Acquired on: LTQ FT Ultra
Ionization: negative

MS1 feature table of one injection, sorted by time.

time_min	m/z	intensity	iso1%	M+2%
4.18	424.137	1.5e3	-	-
4.18	371.062	1.2e3	-	-
4.22	383.062	1.7e3	-	-
4.22	339.120	1.5e3	-	-
4.26	420.142	2.1e3	-	-
4.26	436.089	2.0e3	-	-
4.26	399.057	2.0e3	-	-
4.26	498.126	1.9e3	-	-
4.26	510.126	1.9e3	-	-
4.26	480.127	1.7e3	-	-
4.26	461.131	1.6e3	-	-
4.26	517.120	1.6e3	-	-
4.26	466.147	1.5e3	-	-
4.26	672.501	1.4e3	-	-
4.29	472.110	1.7e3	-	-
4.29	421.115	1.7e3	-	-
4.29	340.104	1.6e3	-	-
4.29	526.121	1.4e3	-	-
4.32	464.120	1.8e3	-	-
4.32	470.103	1.4e3	-	-
4.32	339.072	1.3e3	-	-
4.36	814.470	3.9e3	-	-
4.36	427.161	2.0e3	-	-
4.36	456.123	1.7e3	-	-
4.36	494.131	1.6e3	-	-
4.36	497.105	1.5e3	-	-
4.36	323.125	1.4e3	-	-
4.36	469.147	1.4e3	-	-
4.39	475.146	1.5e3	-	-
4.39	371.135	1.5e3	-	-
4.39	367.067	1.4e3	-	-
4.43	479.095	1.6e3	-	-
4.47	492.127	1.5e3	-	-
4.50	419.110	2.1e3	-	-
4.50	421.078	1.8e3	-	-
4.50	411.057	1.6e3	-	-
4.50	339.109	1.5e3	-	-
4.50	248.961	1.3e3	-	-
4.58	221.012	4.2e3	-	-
4.58	523.121	1.8e3	-	-
4.58	457.063	1.7e3	-	-
4.58	537.137	1.5e3	-	-
4.58	439.161	1.4e3	-	-
4.58	522.137	1.3e3	-	-
4.61	435.130	1.4e3	-	-
4.65	442.100	2.2e3	-	-
4.65	477.116	2.1e3	-	-
4.65	437.146	2.1e3	-	-
4.65	507.115	1.8e3	-	-
4.65	537.126	1.5e3	-	-
4.65	551.105	1.2e3	-	-
4.68	221.013	4.1e3	-	-
4.68	497.142	1.9e3	-	-
4.68	469.063	1.7e3	-	-
4.68	491.131	1.5e3	-	-
4.68	682.438	1.5e3	-	-
4.68	373.078	1.5e3	-	-
4.72	466.136	2.2e3	-	-
4.72	665.223	2.1e3	-	-
4.72	557.152	1.3e3	-	-
4.75	467.156	1.8e3	-	-
4.79	814.477	3.0e3	-	-
4.79	447.115	1.4e3	-	-
4.79	529.156	1.3e3	-	-
4.79	461.131	1.3e3	-	-
4.83	437.157	1.3e3	-	-
4.87	367.067	1.8e3	-	-
4.87	382.115	1.7e3	-	-
4.87	384.094	1.7e3	-	-
4.90	814.492	3.1e3	-	-
4.90	399.057	1.5e3	-	-
4.90	370.115	1.4e3	-	-
4.90	339.072	1.2e3	-	-
4.94	493.136	1.7e3	-	-
4.94	411.141	1.5e3	-	-
5.05	569.115	1.7e3	-	-
5.05	434.121	1.6e3	-	-
5.05	354.083	1.5e3	-	-
5.05	434.110	1.3e3	-	-
5.09	396.130	2.2e3	-	-
5.09	523.146	2.0e3	-	-
5.09	482.095	1.4e3	-	-
5.13	466.136	1.5e3	-	-
5.13	559.131	1.4e3	-	-
5.20	340.104	1.3e3	-	-
5.24	206.102	3.0e3	-	-
5.31	511.073	1.5e3	-	-
5.35	351.109	1.4e3	-	-
5.39	506.142	1.7e3	-	-
5.39	545.115	1.6e3	-	-
5.39	457.063	1.5e3	-	-
5.39	373.078	1.4e3	-	-
5.42	448.137	2.2e3	-	-
5.42	370.115	1.4e3	-	-
5.42	545.152	1.2e3	-	-
5.46	437.109	5.2e3	-	-
5.46	145.051	4.4e3	-	-
5.46	389.109	1.4e3	-	-
5.49	470.095	1.4e3	-	-
5.53	475.146	1.7e3	-	-
5.53	399.057	1.5e3	-	-
5.56	154.974	2.1e3	-	-
5.60	353.099	1.7e3	-	-
5.64	385.114	4.3e3	-	-
5.64	329.088	2.0e3	-	-
5.64	467.095	1.6e3	-	-
5.64	406.126	1.2e3	-	-
5.67	407.099	3.0e3	-	-
5.67	469.063	1.8e3	-	-
5.67	465.068	1.3e3	-	-
5.71	814.517	4.4e3	-	-
5.71	464.132	2.0e3	-	-
5.71	408.130	1.5e3	-	-
5.74	814.547	2.5e3	-	-
5.78	221.013	4.3e3	-	-
5.78	424.135	1.7e3	-	-
5.78	475.136	1.3e3	-	-
5.85	340.104	1.8e3	-	-
5.88	409.089	1.8e3	-	-
5.88	356.099	1.4e3	-	-
5.92	526.121	2.2e3	-	-
5.92	451.066	1.9e3	-	-
5.92	472.110	1.5e3	-	-
5.92	500.113	1.4e3	-	-
5.95	585.111	1.9e3	-	-
5.95	349.104	1.7e3	-	-
5.98	366.120	1.9e3	-	-
6.02	407.099	2.9e3	-	-
6.02	508.110	1.9e3	-	-
6.02	552.137	1.3e3	-	-
6.02	541.084	1.3e3	-	-
6.05	520.158	1.8e3	-	-
6.09	221.015	5.7e3	-	-
6.09	814.526	4.9e3	-	-
6.09	421.115	3.8e3	-	-
6.09	555.100	2.2e3	-	-
6.09	452.131	1.9e3	-	-
6.09	528.136	1.7e3	-	-
6.09	434.110	1.7e3	-	-
6.09	500.141	1.6e3	-	-
6.09	430.144	1.5e3	-	-
6.09	497.105	1.5e3	-	-
6.09	494.095	1.3e3	-	-
6.12	384.094	2.0e3	-	-
6.12	512.105	1.7e3	-	-
6.12	492.127	1.6e3	-	-
6.12	354.083	1.6e3	-	-
6.12	309.110	1.4e3	-	-
6.15	814.493	4.5e3	-	-
6.15	380.099	3.3e3	-	-
6.15	496.118	1.7e3	-	-
6.15	461.167	1.4e3	-	-
6.15	507.162	1.3e3	-	-
6.19	311.078	2.1e3	-	-
6.19	190.504	2.0e3	-	-
6.19	432.142	1.8e3	-	-
6.19	365.136	1.8e3	-	-
6.19	492.116	1.3e3	-	-
6.22	477.104	2.7e3	-	-
6.22	426.149	1.8e3	-	-
6.22	429.177	1.8e3	-	-
6.22	426.076	1.5e3	-	-
6.22	418.126	1.5e3	-	-
6.25	447.115	2.3e3	-	-
6.25	433.115	2.1e3	-	-
6.25	301.093	2.0e3	-	-
6.28	435.094	4.1e3	-	-
6.28	427.136	2.4e3	-	-
6.28	519.126	1.8e3	-	-
6.28	444.115	1.6e3	-	-
6.28	391.104	1.4e3	-	-
6.28	383.110	1.4e3	-	-
6.32	138.549	2.0e3	-	-
6.32	458.131	1.7e3	-	-
6.32	551.152	1.6e3	-	-
6.35	506.142	3.0e3	-	-
6.35	526.157	2.2e3	-	-
6.35	460.137	1.8e3	-	-
6.35	494.143	1.8e3	-	-
6.35	500.113	1.6e3	-	-
6.35	513.137	1.4e3	-	-
6.35	364.104	1.4e3	-	-
6.35	371.062	1.3e3	-	-
6.35	502.147	1.3e3	-	-
6.38	190.500	3.3e3	-	-
6.38	138.547	2.8e3	-	-
6.38	169.333	2.1e3	-	-
6.38	152.400	1.6e3	-	-
6.38	567.100	1.6e3	-	-
6.38	549.125	1.6e3	-	-
6.38	498.098	1.5e3	-	-
6.38	414.141	1.5e3	-	-
6.38	461.094	1.4e3	-	-
6.38	213.253	1.4e3	-	-
6.38	213.247	1.3e3	-	-
6.41	381.119	4.5e3	-	-
6.41	323.125	2.1e3	-	-
6.41	531.099	2.0e3	-	-
6.41	553.131	1.6e3	-	-
6.41	468.087	1.6e3	-	-
6.41	447.105	1.4e3	-	-
6.41	554.117	1.2e3	-	-
6.45	466.146	1.5e3	-	-
6.45	448.125	1.4e3	-	-
6.48	433.136	2.0e3	-	-
6.48	504.163	1.8e3	-	-
6.48	566.152	1.5e3	-	-
6.51	495.162	2.8e3	-	-
6.51	482.095	2.7e3	-	-
6.51	482.138	2.5e3	-	-
6.51	434.121	2.2e3	-	-
6.51	511.121	2.0e3	-	-
6.51	414.149	1.9e3	-	-
6.51	597.183	1.7e3	-	-
6.51	430.144	1.6e3	-	-
6.54	407.099	5.2e3	-	-
6.54	467.131	5.0e3	-	-
6.54	370.115	2.7e3	-	-
6.54	411.141	2.6e3	-	-
6.54	512.113	2.3e3	-	-
6.54	461.121	2.2e3	-	-
6.54	541.084	2.2e3	-	-
6.54	478.136	2.1e3	-	-
6.54	465.068	2.0e3	-	-
6.54	585.110	1.9e3	-	-
6.54	552.137	1.9e3	-	-
6.54	406.126	1.8e3	-	-
6.54	568.132	1.7e3	-	-
6.54	445.172	1.4e3	-	-
6.57	367.115	3.1e3	-	-
6.57	411.105	2.7e3	-	-
6.57	581.115	2.4e3	-	-
6.57	482.102	2.3e3	-	-
6.57	482.167	2.3e3	-	-
6.57	447.151	1.7e3	-	-
6.57	425.157	1.6e3	-	-
6.61	521.142	2.5e3	-	-
6.61	383.062	2.1e3	-	-
6.61	381.094	1.8e3	-	-
6.61	538.157	1.5e3	-	-
6.64	540.137	2.4e3	-	-
6.64	561.146	2.3e3	-	-
6.64	519.115	2.0e3	-	-
6.64	476.168	1.9e3	-	-
6.64	509.105	1.8e3	-	-
6.64	528.144	1.6e3	-	-
6.67	464.132	2.5e3	-	-
6.67	399.057	2.5e3	-	-
6.67	508.110	2.4e3	-	-
6.67	493.172	2.1e3	-	-
6.67	444.115	2.0e3	-	-
6.67	461.094	1.6e3	-	-
6.67	421.089	1.6e3	-	-
6.67	519.136	1.5e3	-	-
6.70	538.121	3.1e3	-	-
6.70	511.157	2.4e3	-	-
6.70	190.484	2.3e3	-	-
6.70	554.152	2.0e3	-	-
6.73	442.100	3.5e3	-	-
6.73	459.078	2.7e3	-	-
6.73	474.152	2.0e3	-	-
6.76	381.119	5.8e3	-	-
6.76	450.152	2.7e3	-	-
6.76	352.104	2.3e3	-	-
6.76	461.157	2.2e3	-	-
6.76	440.157	2.1e3	-	-
6.76	447.130	1.7e3	-	-
6.80	356.099	2.6e3	-	-
6.80	452.084	2.0e3	-	-
6.80	213.250	1.5e3	-	-
6.80	213.245	1.5e3	-	-
6.83	451.100	3.1e3	-	-
6.83	363.120	2.5e3	-	-
6.83	508.158	2.3e3	-	-
6.83	400.125	2.2e3	-	-
6.83	384.094	2.0e3	-	-
6.86	469.063	2.8e3	-	-
6.86	447.115	2.5e3	-	-
6.86	511.073	2.5e3	-	-
6.86	445.172	2.5e3	-	-
6.86	345.119	2.4e3	-	-
6.86	366.083	2.2e3	-	-
6.86	297.098	2.0e3	-	-
6.89	477.104	3.2e3	-	-
6.89	506.143	2.9e3	-	-
6.89	371.062	2.5e3	-	-
6.89	471.188	2.5e3	-	-
6.89	414.105	2.4e3	-	-
6.89	504.163	2.3e3	-	-
6.89	593.152	1.7e3	-	-
6.89	406.126	1.5e3	-	-
6.89	498.097	1.5e3	-	-
6.92	421.162	2.9e3	-	-
6.92	500.141	2.5e3	-	-
6.92	507.162	2.5e3	-	-
6.92	475.136	2.3e3	-	-
6.92	551.105	2.3e3	-	-
6.92	427.136	2.3e3	-	-
6.92	446.157	2.1e3	-	-
6.92	321.109	2.0e3	-	-
6.92	492.152	2.0e3	-	-
6.92	457.063	2.0e3	-	-
6.92	409.089	1.9e3	-	-
6.95	559.131	3.8e3	-	-
6.95	573.183	2.6e3	-	-
6.95	436.137	2.5e3	-	-
6.95	492.115	2.5e3	-	-
6.95	466.108	2.1e3	-	-
6.95	503.178	2.1e3	-	-
6.98	454.100	4.6e3	-	-
6.98	435.105	3.7e3	-	-
6.98	466.100	3.6e3	-	-
6.98	329.124	2.6e3	-	-
6.98	537.137	2.6e3	-	-
6.98	403.089	2.6e3	-	-
6.98	476.168	2.5e3	-	-
6.98	526.121	2.5e3	-	-
6.98	420.094	2.5e3	-	-
6.98	519.163	2.0e3	-	-
6.98	611.126	1.9e3	-	-
7.01	409.078	5.6e3	-	-
7.01	407.099	5.2e3	-	-
7.01	557.115	3.8e3	-	-
7.01	595.131	3.5e3	-	-
7.01	431.084	3.2e3	-	-
7.01	549.125	2.8e3	-	-
7.01	395.062	2.4e3	-	-
7.01	537.089	2.4e3	-	-
7.01	625.142	2.3e3	-	-
7.01	482.167	2.1e3	-	-
7.01	323.114	1.8e3	-	-
7.01	581.188	1.6e3	-	-
7.05	471.079	4.3e3	-	-
7.05	424.089	3.9e3	-	-
7.05	517.120	3.6e3	-	-
7.05	432.142	2.5e3	-	-
7.05	456.087	2.5e3	-	-
7.05	315.109	2.1e3	-	-
7.05	416.092	2.0e3	-	-
7.05	386.118	1.9e3	-	-
7.05	502.129	1.6e3	-	-
7.08	486.126	3.2e3	-	-
7.08	499.073	2.9e3	-	-
7.08	411.141	2.6e3	-	-
7.08	511.121	2.5e3	-	-
7.08	492.163	2.4e3	-	-
7.08	384.130	2.2e3	-	-
7.08	434.157	2.0e3	-	-
7.11	437.121	6.2e3	-	-
7.11	478.147	3.2e3	-	-
7.11	381.131	3.1e3	-	-
7.11	419.110	2.6e3	-	-
7.11	551.152	2.4e3	-	-
7.11	354.120	2.0e3	-	-
7.14	441.068	5.1e3	-	-
7.14	419.099	3.6e3	-	-
7.14	461.110	2.9e3	-	-
7.14	476.132	2.7e3	-	-
7.14	160.842	2.6e3	-	-
7.14	523.121	2.4e3	-	-
7.17	665.214	4.5e3	-	-
7.17	543.100	3.6e3	-	-
7.17	682.430	3.3e3	-	-
7.17	483.126	3.3e3	-	-
7.17	340.104	3.2e3	-	-
7.17	496.154	2.9e3	-	-
7.17	521.094	2.8e3	-	-
7.17	458.103	2.7e3	-	-
7.17	601.142	2.7e3	-	-
7.17	474.152	2.7e3	-	-
7.17	463.100	2.3e3	-	-
7.17	213.247	2.2e3	-	-
7.17	561.147	1.9e3	-	-
7.20	463.136	5.3e3	-	-
7.20	480.115	5.3e3	-	-
7.20	513.089	4.4e3	-	-
7.20	525.137	3.4e3	-	-
7.20	462.141	2.8e3	-	-
7.20	460.137	2.5e3	-	-
7.20	607.168	2.2e3	-	-
7.20	407.063	2.2e3	-	-
7.20	345.119	1.9e3	-	-
7.23	417.104	5.4e3	-	-
7.23	411.057	3.7e3	-	-
7.23	497.142	3.3e3	-	-
7.23	490.147	3.0e3	-	-
7.23	422.118	2.6e3	-	-
7.23	433.135	2.1e3	-	-
7.26	384.094	3.3e3	-	-
7.26	365.136	2.7e3	-	-
7.26	373.078	2.4e3	-	-
7.26	301.093	2.4e3	-	-
7.26	539.152	2.3e3	-	-
7.26	567.147	2.1e3	-	-
7.26	393.094	1.8e3	-	-
7.29	509.094	6.5e3	-	-
7.29	421.126	5.9e3	-	-
7.29	409.126	5.3e3	-	-
7.29	368.099	5.3e3	-	-
7.29	453.068	4.9e3	-	-
